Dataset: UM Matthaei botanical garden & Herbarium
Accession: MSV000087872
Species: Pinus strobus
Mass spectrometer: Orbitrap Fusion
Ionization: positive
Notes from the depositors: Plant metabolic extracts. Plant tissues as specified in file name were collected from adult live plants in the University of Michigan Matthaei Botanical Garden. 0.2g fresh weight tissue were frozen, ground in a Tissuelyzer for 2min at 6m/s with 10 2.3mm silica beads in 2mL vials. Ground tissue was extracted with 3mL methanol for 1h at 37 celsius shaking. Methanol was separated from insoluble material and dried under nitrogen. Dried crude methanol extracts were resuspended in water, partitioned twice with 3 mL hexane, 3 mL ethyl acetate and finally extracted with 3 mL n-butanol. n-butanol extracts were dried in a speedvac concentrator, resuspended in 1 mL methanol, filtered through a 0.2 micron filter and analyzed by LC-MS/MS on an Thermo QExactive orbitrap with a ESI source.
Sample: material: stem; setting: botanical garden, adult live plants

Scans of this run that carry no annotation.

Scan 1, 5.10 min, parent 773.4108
                Ion m/z    relative abundance %
===============================================
                82.9015                     2.3
               335.1025                     6.8
               335.1416                     6.8
               335.2262                     2.8
               341.1694                    14.1
               363.9291                     2.9
               373.1980                    14.0
               377.8317                     2.9
               387.4048                     2.9
               389.1918                    12.9
               391.2086                    45.1
               405.1883                   100.0
               407.2035                     8.8
               423.9220                     3.6
               649.3329                     3.2

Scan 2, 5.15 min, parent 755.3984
                Ion m/z    relative abundance %
===============================================
               335.1235                     2.8
               335.1586                     2.4
               387.1776                    41.5
               389.1932                    21.1
               391.2086                   100.0

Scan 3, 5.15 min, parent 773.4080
                Ion m/z    relative abundance %
===============================================
               163.8617                     2.8
               257.2819                     3.7
               350.4120                     3.8
               350.8829                     3.0
               373.1999                     4.1
               389.1934                    10.4
               391.2084                   100.0
               405.1880                    93.6
               407.2057                    19.3
               421.2228                     6.8
               504.6511                     3.1

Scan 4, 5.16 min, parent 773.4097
                Ion m/z    relative abundance %
===============================================
                63.9327                     2.8
                69.9115                     3.4
                73.9548                     2.6
               100.0637                     2.8
               127.8697                     3.0
               385.1384                     3.2
               389.1932                    19.1
               391.2092                    28.1
               405.1879                    90.5
               406.1901                    10.1
               407.2037                   100.0
               451.9749                     3.6
               540.1167                     3.5
               704.3741                     3.3
               735.6701                     3.3
               747.3787                     4.2
               766.4365                     3.5

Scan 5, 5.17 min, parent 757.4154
                Ion m/z    relative abundance %
===============================================
                62.0341                     3.2
                65.0924                     3.4
                82.9057                     5.6
               194.1619                     4.5
               326.9615                     4.0
               335.1000                    12.2
               371.1806                     5.8
               373.1969                     8.8
               375.2156                     9.0
               389.1929                    71.9
               390.1967                    15.3
               391.1612                     5.5
               391.2086                   100.0
               405.1887                    37.5
               407.2032                     6.2
               481.1796                     3.9
               721.8824                     3.9

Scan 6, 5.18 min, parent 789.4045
                Ion m/z    relative abundance %
===============================================
                81.9917                     2.5
               101.0464                     3.1
               240.7784                     3.8
               335.0355                    10.5
               335.0883                     7.4
               335.1226                     5.4
               389.1933                    13.1
               393.0138                     3.2
               405.1882                    44.8
               407.2039                   100.0
               423.1981                    28.4
               423.8586                     3.3
               492.8520                     3.2
               670.5790                     4.3
               746.1492                     3.7

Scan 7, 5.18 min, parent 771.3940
                Ion m/z    relative abundance %
===============================================
               387.1750                     4.5
               389.1929                    22.3
               391.2067                     2.4
               405.1879                   100.0
               407.2035                    11.0
               445.1346                     2.1

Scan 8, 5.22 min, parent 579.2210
                Ion m/z    relative abundance %
===============================================
               103.8883                     3.2
               127.9472                     4.0
               191.1221                     3.4
               335.0929                    11.4
               335.1389                    13.2
               358.3016                     4.4
               422.4905                     3.9
               579.2195                   100.0

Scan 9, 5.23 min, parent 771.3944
                Ion m/z    relative abundance %
===============================================
                58.9138                     2.4
               150.1247                     2.8
               183.1262                     3.2
               387.1327                     4.3
               387.1782                    50.9
               389.1931                    14.4
               405.1871                    24.7
               407.2038                   100.0

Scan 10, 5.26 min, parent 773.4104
                Ion m/z    relative abundance %
===============================================
               157.8262                     2.5
               202.0077                     2.8
               373.2001                     3.4
               389.1938                    12.9
               391.2097                    11.9
               405.1918                    12.8
               406.1905                     4.6
               407.2039                   100.0
               695.0319                     3.5
               741.0728                     3.0
               762.0380                     3.4

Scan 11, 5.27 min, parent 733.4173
                Ion m/z    relative abundance %
===============================================
               267.1739                     4.7
               289.1473                     3.7
               289.1792                    21.9
               291.1586                   100.0
               313.1784                    24.8
               331.1902                     9.8
               349.2020                     4.5

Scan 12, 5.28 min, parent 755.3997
                Ion m/z    relative abundance %
===============================================
               335.1195                     5.4
               335.1605                     2.7
               371.1824                    11.0
               373.1991                    11.6
               387.1773                    40.6
               388.1761                     2.3
               389.1931                   100.0
               391.2086                    50.2
               746.2500                     2.3

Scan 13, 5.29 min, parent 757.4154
                Ion m/z    relative abundance %
===============================================
               318.9669                     2.5
               346.6687                     2.4
               371.1819                     7.3
               373.2000                    15.7
               389.1932                    99.1
               390.1945                    11.1
               391.2086                   100.0
               405.7014                     2.7
               407.2063                     2.8
               462.0139                     2.7
               476.2790                     2.3
               605.0093                     2.8
               747.4073                     3.8

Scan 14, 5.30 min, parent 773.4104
                Ion m/z    relative abundance %
===============================================
                82.9077                     2.4
                85.8770                     2.0
               293.2242                     2.9
               327.3303                     2.7
               335.1338                     7.7
               335.1887                     3.1
               365.1033                     2.7
               389.1929                    26.9
               391.2102                    17.0
               405.1868                    21.9
               407.2040                   100.0
               746.1197                     2.8

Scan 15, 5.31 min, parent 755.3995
                Ion m/z    relative abundance %
===============================================
               371.1826                     2.8
               387.1774                    17.3
               389.1931                   100.0
               391.2087                    26.8
               407.2021                     5.6

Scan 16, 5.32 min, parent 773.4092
                Ion m/z    relative abundance %
===============================================
               293.2387                     2.2
               321.2119                     2.5
               335.1025                     2.7
               335.1376                     7.1
               389.1928                    12.2
               391.2090                    45.2
               405.1868                    56.5
               407.2036                   100.0
               408.2068                     2.5
               739.4939                     2.9

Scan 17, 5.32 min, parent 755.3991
                Ion m/z    relative abundance %
===============================================
               216.1017                     2.3
               332.2404                     2.6
               371.1805                     4.2
               373.1985                     7.9
               387.1769                    58.3
               389.1931                   100.0
               391.2085                    92.8
               405.1852                    13.4
               407.2047                     6.9
               554.9082                     2.7

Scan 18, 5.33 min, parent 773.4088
                Ion m/z    relative abundance %
===============================================
               275.7269                     2.0
               335.0713                     2.7
               335.1205                     9.1
               373.1965                     2.7
               389.1924                    22.2
               391.2088                    41.7
               393.2238                     3.6
               405.1867                    51.4
               405.2322                     4.0
               407.2039                   100.0
               421.2209                     6.1
               670.5341                     4.2
               684.7749                     2.8
               746.1790                     5.3

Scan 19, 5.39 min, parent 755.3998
                Ion m/z    relative abundance %
===============================================
               335.1142                     2.3
               335.1561                     5.2
               371.1819                     6.0
               387.1772                    12.5
               389.1931                   100.0
               391.2094                    10.9
               746.1218                     2.2

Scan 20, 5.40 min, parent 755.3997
                Ion m/z    relative abundance %
===============================================
               335.1310                     4.1
               335.1716                     3.7
               371.1824                     5.2
               387.1781                    16.0
               389.1929                   100.0
               391.2083                    22.1
               423.9001                     2.3
               746.1665                     2.3

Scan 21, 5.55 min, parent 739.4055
                Ion m/z    relative abundance %
===============================================
               121.8354                     2.1
               280.3005                     2.2
               355.1938                     2.1
               357.2038                     6.1
               373.1587                     2.6
               373.1983                    32.6
               375.1772                     3.4
               375.2150                    25.2
               387.1774                   100.0
               389.1930                    97.3
               391.2095                     4.9
               405.1890                     3.1
               407.2035                    11.3

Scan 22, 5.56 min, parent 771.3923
                Ion m/z    relative abundance %
===============================================
                82.8971                     6.2
               105.0891                     5.9
               335.1528                    17.0
               335.1925                    17.0
               335.2689                     6.3
               375.2144                     9.0
               387.1795                    15.3
               389.1928                    59.2
               391.2087                    20.3
               403.1721                    14.6
               405.1858                   100.0
               405.2249                    10.0
               407.2059                    34.4
               419.2041                    25.3
               423.9841                     6.5
               746.0924                     9.2

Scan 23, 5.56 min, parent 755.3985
                Ion m/z    relative abundance %
===============================================
               329.1694                     2.5
               371.1824                     3.1
               375.2144                     7.5
               387.1772                    19.5
               389.1930                   100.0
               390.1965                     2.2
               391.2086                    52.0
               403.1683                    16.7
               403.2172                     2.2
               405.1846                     2.4
               407.2034                     6.4

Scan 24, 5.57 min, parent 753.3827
                Ion m/z    relative abundance %
===============================================
               329.1730                     3.7
               335.1581                     3.1
               335.1929                     3.6
               371.1834                     2.5
               375.2138                     9.5
               383.1460                     3.7
               385.1620                     6.5
               387.1338                     2.4
               387.1783                    34.3
               389.1931                   100.0
               391.2099                     4.4
               401.1544                    21.9
               746.0758                     2.2
               753.3804                     5.2

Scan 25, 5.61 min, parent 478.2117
                Ion m/z    relative abundance %
===============================================
               211.1473                    18.5
               253.1946                    15.2
               257.1532                     9.8
               299.1996                    19.6
               317.2098                    23.5
               335.1331                    12.3
               335.1707                    17.1
               339.1603                    23.9
               355.1590                    27.3
               357.1722                    51.9
               373.1684                    41.2
               383.1510                    10.9
               391.1788                    36.7
               401.1636                    47.7
               409.1907                     8.6
               419.1738                    89.9
               437.1838                   100.0
               455.1949                    75.5

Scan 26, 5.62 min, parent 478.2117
                Ion m/z    relative abundance %
===============================================
               211.1476                    20.7
               253.1946                    22.3
               257.1538                    13.5
               299.2000                    31.4
               317.2110                    19.2
               335.1252                    12.3
               335.1646                    19.7
               339.1632                    13.6
               355.1576                    30.2
               357.1733                    56.0
               373.1687                    43.8
               375.1846                     9.3
               391.1801                    31.0
               401.1642                    27.0
               409.1917                    11.4
               419.1733                    97.9
               437.1843                   100.0
               455.1958                    78.6

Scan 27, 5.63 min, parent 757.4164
                Ion m/z    relative abundance %
===============================================
                69.0179                     2.7
               318.8585                     3.2
               371.1829                    10.1
               373.1980                     4.3
               387.1781                     7.8
               389.1932                   100.0
               390.1956                     7.8
               391.1682                     3.1
               391.2094                    43.2
               393.1866                    31.2
               405.1873                    24.9
               427.1682                     3.2
               544.1255                     3.2

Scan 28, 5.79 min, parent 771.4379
                Ion m/z    relative abundance %
===============================================
                65.0074                     3.7
                82.9095                     4.3
                92.8734                     4.4
               335.1434                     7.0
               335.1818                    18.6
               335.2423                     5.2
               389.1935                   100.0
               405.1848                    14.1
               405.2317                    21.9
               407.2057                     8.6
               746.2186                     9.2

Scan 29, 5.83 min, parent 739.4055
                Ion m/z    relative abundance %
===============================================
               331.1513                     3.2
               355.1862                     2.1
               371.1827                    19.9
               373.1584                     2.5
               373.2010                    12.9
               387.1786                     2.1
               389.1931                   100.0

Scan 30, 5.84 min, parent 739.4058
                Ion m/z    relative abundance %
===============================================
                71.8906                     2.6
               202.0397                     3.6
               335.1701                     6.1
               335.2110                    12.4
               355.1880                     3.8
               371.1818                    15.3
               373.1617                     5.5
               373.1989                    18.6
               375.2136                     8.2
               387.1776                    26.5
               389.1931                   100.0
               568.6491                     3.5

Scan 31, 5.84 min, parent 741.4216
                Ion m/z    relative abundance %
===============================================
                72.8884                     2.2
               174.9791                     2.4
               176.0759                     2.7
               216.0267                     2.5
               371.1839                    13.3
               373.2001                     6.0
               375.2148                    27.6
               389.1933                   100.0
               391.2093                     5.1
               594.0114                     3.2

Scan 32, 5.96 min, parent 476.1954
                Ion m/z    relative abundance %
===============================================
                82.9017                     5.0
               136.0615                    22.1
               315.1926                     5.4
               335.1826                     7.0
               335.2228                    14.1
               335.3029                     4.3
               349.1337                     5.9
               367.1427                    46.5
               373.1677                     5.3
               377.1255                    33.0
               385.1509                    23.9
               389.1623                    13.0
               395.1372                    83.6
               407.1705                     8.2
               417.1593                     9.4
               418.1541                     5.7
               435.1650                    36.4
               453.1790                   100.0

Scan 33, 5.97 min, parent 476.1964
                Ion m/z    relative abundance %
===============================================
               136.0618                    21.5
               231.8071                     7.5
               335.1765                    13.5
               335.2164                    21.9
               367.1430                    34.8
               371.1522                    10.7
               373.1686                     7.8
               377.1266                    24.7
               385.1532                    21.3
               389.1607                    12.0
               395.1384                    64.6
               407.1738                    17.1
               417.1587                    14.5
               418.1547                     7.3
               423.9899                    10.2
               425.1849                    10.0
               435.1675                    52.4
               453.1804                   100.0

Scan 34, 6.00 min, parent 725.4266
                Ion m/z    relative abundance %
===============================================
                52.9147                     2.8
               103.8732                     3.2
               269.8700                     3.5
               325.3804                     3.5
               355.1890                     5.5
               357.2034                    45.6
               371.9842                     3.9
               373.1983                   100.0
               374.2008                     4.6
               375.2141                    48.8

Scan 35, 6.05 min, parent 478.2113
                Ion m/z    relative abundance %
===============================================
                84.9603                     9.1
               299.2011                    12.4
               333.1378                    18.2
               339.1629                     9.8
               351.1474                    16.1
               355.1558                    25.4
               357.1729                    30.2
               361.1317                    15.1
               373.1682                    25.1
               379.1417                    48.9
               383.1529                    27.8
               391.1779                    32.8
               397.1527                    23.1
               401.1626                    71.5
               409.1890                    16.2
               419.1732                    93.7
               437.1837                   100.0
               455.1950                    63.3

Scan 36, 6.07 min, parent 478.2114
                Ion m/z    relative abundance %
===============================================
                84.9602                     5.7
               317.2088                     3.3
               373.1695                     8.6
               391.1790                    32.7
               401.1619                     3.7
               409.1901                    18.1
               419.1739                    26.3
               437.1841                   100.0
               455.1948                    84.0
               478.2050                    10.2

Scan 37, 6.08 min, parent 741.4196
                Ion m/z    relative abundance %
===============================================
                82.9136                     3.0
               331.1502                    10.6
               335.1733                     3.6
               335.2098                     6.4
               335.2704                     2.8
               371.1831                     5.3
               375.2130                    15.6
               389.1929                   100.0

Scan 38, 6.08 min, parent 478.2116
                Ion m/z    relative abundance %
===============================================
                50.9545                     4.2
               207.0117                     6.0
               335.2015                    18.8
               335.2596                     6.1
               373.1678                    28.7
               391.1804                    34.8
               391.2348                     5.6
               401.1671                    12.3
               409.1898                    16.4
               419.1726                    53.9
               423.9867                     7.4
               424.8041                     5.6
               437.1835                   100.0
               452.4102                     5.3
               455.1956                    84.6
               478.2083                     9.4

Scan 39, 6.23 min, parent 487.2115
                Ion m/z    relative abundance %
===============================================
               296.6876                     2.0
               317.1786                     3.2
               335.1988                     6.0
               335.2399                     3.5
               335.2663                     2.1
               343.1579                     4.2
               361.1669                    10.6
               379.1798                     4.2
               387.1465                    10.0
               405.1585                    72.6
               423.1685                   100.0
               428.1753                     5.2
               441.1792                    43.9
               446.1851                     6.0
               446.8907                     2.3
               464.1943                     4.1

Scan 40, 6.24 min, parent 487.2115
                Ion m/z    relative abundance %
===============================================
                78.0317                     3.1
               293.8590                     2.7
               335.1895                    12.1
               335.2293                     5.0
               342.2124                     2.9
               361.1679                    11.7
               379.1797                    10.8
               387.1495                    12.3
               405.1580                    69.9
               423.1681                   100.0
               441.1793                    48.3
               446.1834                    11.1

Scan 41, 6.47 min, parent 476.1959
                Ion m/z    relative abundance %
===============================================
                82.9073                     2.1
               110.9253                     2.1
               210.0105                     2.3
               314.0864                     2.3
               335.1690                     3.8
               335.2047                     7.3
               335.2618                     3.0
               371.1523                    10.5
               381.1945                     4.2
               389.1634                    18.5
               407.1747                    13.3
               417.1575                    19.8
               424.0061                     3.1
               435.1681                   100.0
               453.1790                    66.4
               458.1844                     5.4
               476.1955                     7.7

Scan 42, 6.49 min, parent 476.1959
                Ion m/z    relative abundance %
===============================================
                80.8926                     2.1
                82.9153                     2.3
               123.1179                     2.8
               335.1871                     5.9
               335.2244                     4.9
               371.1530                     8.7
               381.1923                     3.9
               389.1634                    18.9
               399.1454                     3.6
               407.1736                     8.3
               417.1571                    20.4
               425.1841                     3.8
               426.0462                     2.6
               435.1682                   100.0
               453.1797                    86.2
               458.1890                     4.5
               472.6638                     2.3
               476.1949                     8.9

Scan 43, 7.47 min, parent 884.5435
                Ion m/z    relative abundance %
===============================================
               473.1943                     3.0
               474.2044                     3.8
               506.2301                     3.1
               517.2224                     3.3
               530.2305                     2.9
               533.2175                    20.6
               534.2256                     9.3
               545.2178                    36.5
               546.2250                     2.9
               547.2329                    11.6
               562.2567                     8.1
               573.2108                     2.1
               574.2201                     4.9
               605.2386                    38.4
               606.2455                    29.7
               607.2554                     5.0
               852.5157                     8.1
               884.5432                   100.0

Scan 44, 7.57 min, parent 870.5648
                Ion m/z    relative abundance %
===============================================
               459.2167                     3.3
               460.2263                     2.6
               492.2526                     2.9
               503.2429                     0.7
               505.2217                     0.9
               516.2501                     1.4
               519.2385                    12.5
               520.2457                     9.2
               531.2386                    11.3
               533.2538                     5.3
               548.2774                     6.5
               560.2394                     1.6
               591.2589                    10.8
               592.2670                    25.3
               593.2740                     2.7
               594.2786                     0.7
               838.5391                     2.8
               870.5634                   100.0

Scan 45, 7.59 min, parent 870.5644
                Ion m/z    relative abundance %
===============================================
               459.2170                     3.8
               460.2248                     2.8
               492.2515                     3.0
               505.2203                     1.1
               516.2488                     1.4
               519.2386                    13.2
               520.2459                     9.3
               531.2384                    13.3
               532.2454                     1.0
               533.2546                     5.7
               548.2775                     7.0
               560.2427                     2.4
               591.2592                    11.6
               592.2673                    25.8
               593.2748                     2.9
               594.2842                     0.9
               838.5367                     3.3
               870.5637                   100.0

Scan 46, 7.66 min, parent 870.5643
                Ion m/z    relative abundance %
===============================================
               459.2170                     3.0
               460.2244                     2.6
               492.2510                     3.0
               505.2246                     0.8
               516.2510                     1.2
               519.2383                    12.8
               520.2458                     8.9
               531.2385                    12.7
               532.2471                     1.0
               533.2541                     5.6
               548.2778                     6.7
               560.2404                     1.6
               591.2594                    10.5
               592.2670                    23.4
               593.2743                     3.8
               594.2781                     0.9
               838.5375                     3.5
               870.5635                   100.0

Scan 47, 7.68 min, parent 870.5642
                Ion m/z    relative abundance %
===============================================
               459.2173                     3.0
               460.2250                     2.4
               492.2509                     2.7
               505.2206                     0.9
               516.2483                     1.1
               519.2385                    11.8
               520.2461                     8.7
               531.2385                    11.4
               532.2476                     1.0
               533.2540                     4.8
               548.2776                     6.7
               560.2408                     2.0
               591.2592                    10.1
               592.2668                    24.4
               593.2745                     4.0
               594.2784                     1.2
               838.5381                     2.9
               870.5634                   100.0

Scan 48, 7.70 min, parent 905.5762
                Ion m/z    relative abundance %
===============================================
               538.2524                     3.7
               539.2581                     5.4
               540.2529                     2.6
               566.2482                     4.8
               567.2594                    50.8
               595.2540                     3.6
               608.2551                     3.2
               609.2632                     5.8
               625.2590                     5.0
               626.2711                    42.7
               627.2801                   100.0
               887.5609                     5.4
               905.5755                    69.2

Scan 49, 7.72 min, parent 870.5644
                Ion m/z    relative abundance %
===============================================
               459.2170                     4.0
               460.2246                     2.5
               492.2515                     2.9
               505.2223                     1.2
               516.2515                     1.5
               519.2384                    12.6
               520.2463                     9.0
               531.2388                    12.0
               532.2445                     0.9
               533.2539                     6.4
               548.2776                     6.6
               560.2415                     1.7
               591.2594                    11.1
               592.2668                    24.9
               593.2746                     4.4
               594.2766                     1.5
               838.5381                     3.2
               870.5633                   100.0

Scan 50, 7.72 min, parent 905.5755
                Ion m/z    relative abundance %
===============================================
               538.2542                     3.5
               539.2583                     5.8
               540.2525                     2.3
               566.2484                     5.3
               567.2591                    49.3
               582.2799                     2.3
               595.2521                     4.1
               608.2530                     3.4
               609.2674                     6.5
               625.2620                     4.1
               626.2717                    44.2
               627.2798                   100.0
               887.5549                     6.3
               905.5754                    72.9

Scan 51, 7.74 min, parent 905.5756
                Ion m/z    relative abundance %
===============================================
               537.2487                     2.1
               538.2513                     5.2
               539.2565                     5.0
               540.2561                     2.9
               549.2410                     2.1
               565.2468                     2.1
               566.2491                     6.2
               567.2592                    56.2
               593.2675                     2.3
               595.2547                     4.6
               607.2548                     2.1
               608.2582                     4.4
               609.2657                     6.6
               625.2624                     4.2
               626.2718                    45.2
               627.2798                   100.0
               887.5580                     6.1
               905.5749                    74.0

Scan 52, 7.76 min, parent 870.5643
                Ion m/z    relative abundance %
===============================================
               459.2175                     3.5
               460.2255                     2.2
               492.2520                     2.7
               505.2211                     1.0
               516.2507                     1.6
               519.2383                    12.2
               520.2462                     9.1
               531.2383                    12.3
               532.2464                     1.0
               533.2541                     5.9
               548.2773                     6.1
               560.2416                     1.9
               591.2593                    10.9
               592.2668                    24.2
               593.2748                     3.6
               594.2797                     1.1
               838.5368                     3.3
               870.5632                   100.0

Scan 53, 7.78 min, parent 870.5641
                Ion m/z    relative abundance %
===============================================
               459.2164                     3.3
               460.2243                     2.7
               492.2514                     3.0
               503.2456                     0.9
               505.2230                     1.0
               516.2509                     1.1
               519.2383                    12.9
               520.2458                     9.1
               531.2386                    12.8
               532.2428                     0.9
               533.2539                     5.4
               548.2778                     7.2
               560.2411                     1.5
               591.2594                    10.9
               592.2667                    24.4
               593.2747                     3.4
               838.5374                     3.6
               870.5631                   100.0

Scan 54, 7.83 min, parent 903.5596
                Ion m/z    relative abundance %
===============================================
               503.2436                    18.6
               521.2562                    10.6
               537.2495                    38.1
               538.2566                    36.2
               547.2271                    11.1
               564.2343                     7.7
               565.2419                    48.5
               566.2461                     7.2
               575.2716                     7.9
               581.2769                    13.6
               591.2604                    16.0
               606.2453                    13.3
               607.2516                    36.6
               623.2460                     7.1
               624.2529                    31.3
               625.2629                   100.0
               885.5502                    23.7
               903.5607                    55.4

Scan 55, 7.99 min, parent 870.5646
                Ion m/z    relative abundance %
===============================================
               459.2172                     3.3
               460.2255                     2.5
               492.2511                     3.0
               503.2426                     0.9
               505.2205                     1.1
               516.2506                     1.2
               519.2383                    12.7
               520.2464                     8.6
               531.2385                    12.2
               532.2432                     1.0
               533.2542                     5.4
               548.2776                     7.2
               560.2419                     1.7
               591.2592                    11.1
               592.2667                    24.5
               593.2740                     3.0
               838.5377                     3.0
               870.5635                   100.0

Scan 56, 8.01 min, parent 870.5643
                Ion m/z    relative abundance %
===============================================
               459.2169                     3.5
               460.2255                     2.2
               492.2515                     2.7
               503.2410                     0.7
               505.2228                     1.1
               516.2508                     1.4
               519.2383                    11.6
               520.2463                     8.1
               531.2386                    12.8
               532.2452                     1.2
               533.2540                     5.2
               548.2778                     6.2
               560.2416                     1.8
               591.2594                     9.9
               592.2668                    23.7
               593.2747                     2.5
               838.5368                     3.0
               870.5637                   100.0

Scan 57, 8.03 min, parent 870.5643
                Ion m/z    relative abundance %
===============================================
               459.2173                     3.8
               460.2254                     2.6
               492.2516                     3.1
               503.2412                     0.9
               505.2211                     1.1
               516.2512                     1.6
               519.2385                    13.7
               520.2462                     9.6
               531.2384                    14.0
               532.2434                     1.2
               533.2537                     5.8
               548.2774                     7.2
               560.2405                     2.0
               591.2597                    11.4
               592.2668                    25.7
               593.2739                     3.2
               838.5373                     3.1
               870.5635                   100.0

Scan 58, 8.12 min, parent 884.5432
                Ion m/z    relative abundance %
===============================================
               473.1955                     2.8
               474.2048                     3.4
               506.2298                     2.5
               517.2228                     3.3
               530.2305                     2.7
               533.2173                    17.1
               534.2243                     8.9
               545.2175                    33.9
               546.2221                     3.0
               547.2335                     9.8
               562.2574                     6.9
               573.2136                     1.7
               574.2194                     4.3
               605.2386                    35.9
               606.2455                    28.1
               607.2545                     4.7
               852.5164                     7.5
               884.5427                   100.0

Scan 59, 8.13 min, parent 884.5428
                Ion m/z    relative abundance %
===============================================
               473.1961                     2.6
               474.2046                     3.3
               506.2307                     2.8
               517.2237                     3.0
               530.2291                     2.9
               533.2175                    18.7
               534.2245                     8.5
               545.2177                    37.0
               546.2224                     3.9
               547.2330                    11.8
               562.2570                     7.2
               573.2118                     1.8
               574.2203                     4.6
               605.2388                    39.1
               606.2458                    29.1
               607.2538                     5.2
               852.5166                     6.9
               884.5427                   100.0

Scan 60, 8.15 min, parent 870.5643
                Ion m/z    relative abundance %
===============================================
               459.2165                     3.3
               460.2261                     2.3
               492.2518                     3.1
               505.2209                     1.0
               516.2501                     1.1
               519.2387                    12.6
               520.2458                     8.5
               531.2387                    12.0
               532.2443                     1.0
               533.2547                     5.5
               548.2775                     6.7
               560.2407                     1.7
               591.2595                    11.0
               592.2672                    25.4
               593.2755                     3.0
               594.2815                     0.7
               838.5375                     3.5
               870.5638                   100.0
